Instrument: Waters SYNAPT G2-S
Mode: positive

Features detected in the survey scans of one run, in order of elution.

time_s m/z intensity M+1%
578 842.671 4.0e2 -
578 351.142 3.7e2 -
578 815.575 3.7e2 -
578 269.103 3.5e2 -
579 623.451 6.9e3 -
579 347.315 5.6e2 -
579 771.539 3.6e2 -
580 457.273 6.0e2 -
580 593.417 5.7e2 -
581 439.426 9.5e2 -
582 557.412 5.4e3 -
582 509.324 1.6e3 28
582 747.552 6.8e2 -
582 672.523 6.3e2 -
582 801.631 4.8e2 -
582 820.737 4.1e2 -
582 758.571 4.1e2 -
582 869.695 4.1e2 -
582 778.632 4.0e2 -
584 513.386 4.8e3 -
584 423.323 8.1e2 -
584 496.420 7.8e2 -
584 439.298 7.5e2 -
584 684.517 5.0e2 -
584 694.634 4.8e2 -
584 753.526 4.2e2 -
585 491.374 2.4e3 -
585 776.623 1.7e3 -
585 584.473 9.9e2 35
585 493.350 9.6e2 30
585 628.498 8.3e2 -
585 732.598 7.1e2 -
585 772.578 5.7e2 -
585 731.578 5.5e2 -
585 452.393 5.2e2 -
585 909.702 3.8e2 -
585 684.576 3.7e2 -
585 716.548 3.7e2 -
586 540.447 1.1e3 27
586 469.360 9.7e2 -
586 782.591 6.9e2 -
586 797.556 6.1e2 74
586 732.591 5.8e2 -
586 781.582 5.4e2 -
586 790.600 3.8e2 -
587 877.659 1.4e3 -
587 519.405 1.3e3 68
587 510.890 1.1e3 56
587 551.623 5.6e2 -
587 814.580 5.1e2 -
587 737.556 5.0e2 -
587 816.603 4.6e2 -
588 832.635 3.0e3 44
588 728.551 7.1e2 61
588 689.501 5.9e2 -
588 354.286 4.9e2 -
588 439.194 4.9e2 -
588 772.568 4.1e2 -
588 773.576 4.1e2 -
589 788.608 3.1e3 -
589 684.525 8.7e2 -
589 705.502 8.2e2 -
589 640.501 6.0e2 -
589 1020.776 5.2e2 66
589 577.439 4.8e2 -
589 827.628 4.6e2 -
589 551.342 4.5e2 -
589 818.660 4.0e2 -
589 479.332 3.8e2 -
590 744.582 2.4e3 50
590 695.593 4.1e2 -
590 596.473 4.1e2 -
591 593.344 9.2e2 46
591 822.749 4.2e2 -
591 754.529 4.0e2 -
592 700.557 2.2e3 -
592 621.362 4.9e2 -
592 215.127 4.7e2 -
592 796.745 4.3e2 -
592 284.294 4.3e2 -
592 771.554 3.8e2 -
593 826.632 3.7e2 -
593 838.635 3.7e2 70
594 612.504 2.4e3 -
594 304.300 8.9e2 -
594 495.306 7.0e2 -
594 820.656 6.5e2 -
594 407.334 5.9e2 -
595 524.452 2.9e3 -
595 568.477 2.5e3 -
595 703.486 4.6e2 -
595 867.681 3.8e2 -
596 419.373 2.8e3 -
596 353.303 8.9e2 -
596 693.530 5.0e2 -
596 195.123 4.4e2 -
597 401.238 1.2e3 -
597 645.465 7.7e2 -
597 539.379 7.2e2 -
597 801.648 3.7e2 -
599 149.024 5.0e3 -
599 391.284 1.2e3 -
599 551.504 4.7e2 -
599 557.411 4.6e2 -
599 554.463 4.0e2 -
599 709.414 3.7e2 -
600 548.426 2.0e3 60
600 1078.819 4.2e2 -
600 785.572 4.1e2 -
601 539.911 8.7e2 60
601 714.586 6.2e2 -
601 536.612 5.5e2 -
601 834.752 4.5e2 -
602 811.586 7.6e2 -
602 395.207 7.5e2 -
602 747.561 7.2e2 -
602 787.623 6.8e2 -
602 677.511 6.3e2 -
602 742.566 6.1e2 76
602 691.492 5.7e2 -
602 803.643 5.1e2 -
602 714.594 5.0e2 -
602 761.605 4.7e2 -
602 787.675 4.4e2 -
602 720.526 4.0e2 -
602 733.579 4.0e2 -
602 771.559 3.9e2 -
602 920.704 3.8e2 -
602 777.538 3.8e2 -
602 728.546 3.7e2 -
603 506.317 9.0e2 -
603 839.285 7.0e2 53
603 844.680 6.3e2 -
603 733.534 6.2e2 -
603 795.610 6.1e2 -
603 747.552 5.6e2 -
603 843.697 5.4e2 -
603 703.497 5.1e2 38
603 689.534 4.9e2 -
603 747.589 4.8e2 -
603 706.505 4.6e2 -
603 892.670 4.3e2 -
603 701.532 4.1e2 -
603 488.395 4.0e2 -
603 917.695 3.9e2 -
603 717.506 3.8e2 -
603 704.548 3.7e2 -
603 614.482 3.7e2 -
604 533.317 5.5e2 -
604 813.694 5.2e2 -
604 919.711 4.6e2 50
604 308.207 3.9e2 -
604 839.659 3.7e2 -
605 820.736 4.4e2 -
605 870.649 4.3e2 -
605 1008.801 3.8e2 -
605 283.176 3.6e2 -
605 485.304 3.5e2 -
606 605.398 6.0e2 -
606 566.463 5.5e2 -
606 469.328 4.7e2 -
606 443.257 4.1e2 -
607 621.367 1.3e3 33
607 311.295 1.0e3 -
607 355.288 7.5e2 -
607 510.326 3.8e2 -
607 309.278 3.8e2 -
608 453.441 8.1e2 -
608 621.377 7.7e2 56
608 683.509 4.9e2 -
608 334.338 4.2e2 -
608 663.455 4.0e2 -
608 787.610 4.0e2 -
609 517.334 4.3e2 -
609 427.281 4.2e2 -
609 678.512 3.7e2 -
610 598.628 4.5e3 55
610 813.631 5.6e2 -
610 1008.787 5.6e2 77
610 812.586 4.8e2 -
610 551.501 4.6e2 -
610 906.682 3.7e2 -
610 761.569 3.6e2 77
611 909.707 3.7e2 -
611 856.683 3.6e2 -
612 338.342 3.2e3 -
612 568.934 8.6e2 44
612 792.582 4.9e2 -
612 678.476 4.4e2 -
612 720.517 3.6e2 66
613 688.495 7.4e2 -
613 514.535 6.4e2 -
613 719.532 6.2e2 -
613 801.633 5.2e2 -
613 1136.859 3.7e2 -
615 577.445 2.5e3 64
615 770.556 1.2e3 -
615 789.635 8.8e2 -
615 469.330 5.8e2 -
615 820.740 4.6e2 66
615 827.656 4.4e2 -
615 796.611 4.3e2 -
615 523.472 4.0e2 -
616 748.543 6.2e2 -
616 808.741 5.6e2 -
616 677.473 5.4e2 -
616 813.597 4.9e2 -
616 577.339 4.5e2 -
616 703.544 4.2e2 -
616 150.113 3.7e2 -
616 561.360 3.7e2 -
617 725.519 2.2e3 62
617 363.310 3.8e2 -
617 820.643 3.8e2 -
618 703.506 2.7e3 71
618 701.438 6.6e2 -
619 681.493 3.6e3 89
619 705.505 7.4e2 -
619 790.645 4.9e2 -
619 898.776 4.1e2 71
619 781.588 3.7e2 -
620 659.481 4.2e3 91
620 511.354 1.8e3 34
620 473.398 1.7e3 33
620 490.425 4.3e2 -
620 869.705 3.8e2 -
621 792.591 7.2e2 -
621 577.438 4.5e2 -
622 637.467 5.5e3 83
622 420.345 1.3e3 -
622 859.604 1.1e3 -
622 421.347 6.7e2 -
622 815.641 4.9e2 -
622 827.637 4.9e2 -
622 539.356 4.3e2 -
622 658.525 4.1e2 -
622 656.491 3.6e2 -
623 615.454 6.4e3 81
623 682.518 5.6e2 -
623 607.440 4.0e2 -
624 593.441 7.0e3 76
624 459.272 9.6e2 -
624 523.339 6.2e2 -
624 875.574 5.0e2 -
624 716.534 4.2e2 -
624 638.392 4.1e2 -
624 379.193 3.8e2 -
624 701.523 3.7e2 -
625 571.428 7.5e3 56
625 583.404 5.7e2 -
626 549.415 5.6e3 55
626 540.900 1.4e3 -
626 860.607 8.3e2 -
626 684.576 4.3e2 -
627 1046.756 5.3e2 -
627 649.409 4.4e2 -
628 527.401 4.5e3 71
628 606.467 3.3e3 73
628 518.888 2.2e3 -
628 859.596 9.4e2 -
628 776.629 4.3e2 -
628 597.955 4.1e2 93
628 312.362 3.9e2 -
628 172.095 3.6e2 -
629 505.388 2.8e3 44
629 689.535 4.1e2 -
629 789.599 3.8e2 -
629 766.692 3.7e2 -
631 1002.730 1.4e3 58
631 419.315 9.3e2 27
631 949.721 8.5e2 -
631 732.516 8.5e2 -
631 822.752 7.8e2 -
631 803.650 7.8e2 -
631 516.425 6.6e2 42
631 855.676 6.2e2 -
631 275.164 6.0e2 -
631 871.655 5.6e2 -
631 689.526 5.4e2 -
631 621.362 5.3e2 -
631 795.725 4.9e2 -
631 875.581 4.9e2 -
631 351.142 4.7e2 -
631 460.274 4.5e2 -
631 870.701 4.5e2 -
631 719.514 4.3e2 -
631 827.711 4.2e2 -
631 723.626 3.5e2 -
632 958.702 2.7e3 60
632 905.693 1.2e3 43
632 466.535 1.1e3 25
632 844.684 4.6e2 -
632 550.337 4.1e2 -
632 797.741 3.7e2 -
632 746.544 3.5e2 -
633 682.511 6.0e2 -
633 131.064 5.8e2 -
633 864.682 5.6e2 -
634 860.665 2.5e3 -
634 827.646 5.2e2 -
634 862.669 4.5e2 -
634 917.692 4.3e2 -
634 308.206 3.8e2 -
634 867.683 3.6e2 -
634 658.508 3.5e2 -
635 816.638 2.7e3 37
635 447.404 1.6e3 -
635 663.454 4.0e2 -
636 914.677 4.8e3 54
636 772.613 2.1e3 -
636 817.663 1.3e3 -
636 774.611 5.3e2 -
636 455.309 4.5e2 -
636 789.628 4.4e2 -
636 935.605 4.0e2 -
637 705.494 6.4e2 -
637 504.438 5.7e2 -
637 637.470 3.7e2 -
638 684.202 2.6e3 68
638 728.588 2.4e3 38
638 891.586 9.1e2 64
638 434.362 6.4e2 -
638 790.646 4.2e2 -
638 678.513 3.6e2 -
639 684.562 2.1e3 -
639 891.578 9.7e2 60
639 908.704 4.8e2 58
639 691.496 4.2e2 -
640 841.672 6.1e2 -
640 831.577 5.3e2 -
640 813.600 4.8e2 -
640 898.766 4.1e2 -
640 717.513 3.5e2 -
641 640.536 1.7e3 -
641 847.555 1.2e3 59
641 832.580 4.9e2 -
642 596.509 2.0e3 -
642 809.604 4.6e2 -
643 488.394 7.0e3 32
643 552.481 1.4e3 -
643 787.550 7.5e2 -
643 843.691 5.1e2 -
643 912.663 4.1e2 -
644 635.488 2.9e3 80
644 612.556 1.6e3 33
644 447.404 1.2e3 -
644 847.542 5.4e2 -
644 626.974 5.2e2 59
644 557.409 4.9e2 -
644 683.514 4.7e2 -
644 689.475 4.6e2 -
644 801.627 3.9e2 -
645 803.526 1.9e3 53
645 829.667 9.2e2 -
645 505.183 9.1e2 -
645 789.636 7.9e2 54
645 550.344 6.2e2 -
645 663.449 4.7e2 -
645 780.706 4.4e2 -
645 199.181 4.3e2 -
645 556.440 4.2e2 -
645 761.599 3.7e2 -
645 813.693 3.6e2 -
647 471.287 1.3e3 31
647 455.313 1.1e3 38
647 808.736 1.0e3 36
647 489.288 9.0e2 -
647 782.718 8.7e2 -
647 768.706 6.6e2 -
647 804.656 5.1e2 -
647 742.621 5.0e2 -
647 848.768 5.0e2 -
647 703.491 4.9e2 65
647 788.558 4.4e2 -
647 839.286 4.3e2 -
647 626.659 4.2e2 -
647 570.456 4.1e2 -
647 806.721 4.0e2 -
647 787.677 3.8e2 -
647 672.539 3.7e2 -
647 706.504 3.6e2 -
647 802.640 3.5e2 -
648 743.526 1.1e3 -
648 733.535 7.1e2 -
648 537.488 3.7e2 -
649 759.502 2.0e3 32
649 870.738 4.6e2 -
649 908.708 4.1e2 -
649 250.178 3.8e2 -
650 610.183 4.9e3 58
650 715.475 2.6e3 -
650 699.502 1.7e3 45
650 792.668 4.3e2 -
650 831.670 3.9e2 -
650 721.535 3.9e2 -
650 773.618 3.5e2 -
651 928.691 1.0e3 -
651 696.550 6.9e2 -
651 638.479 6.2e2 -
651 727.546 3.7e2 -
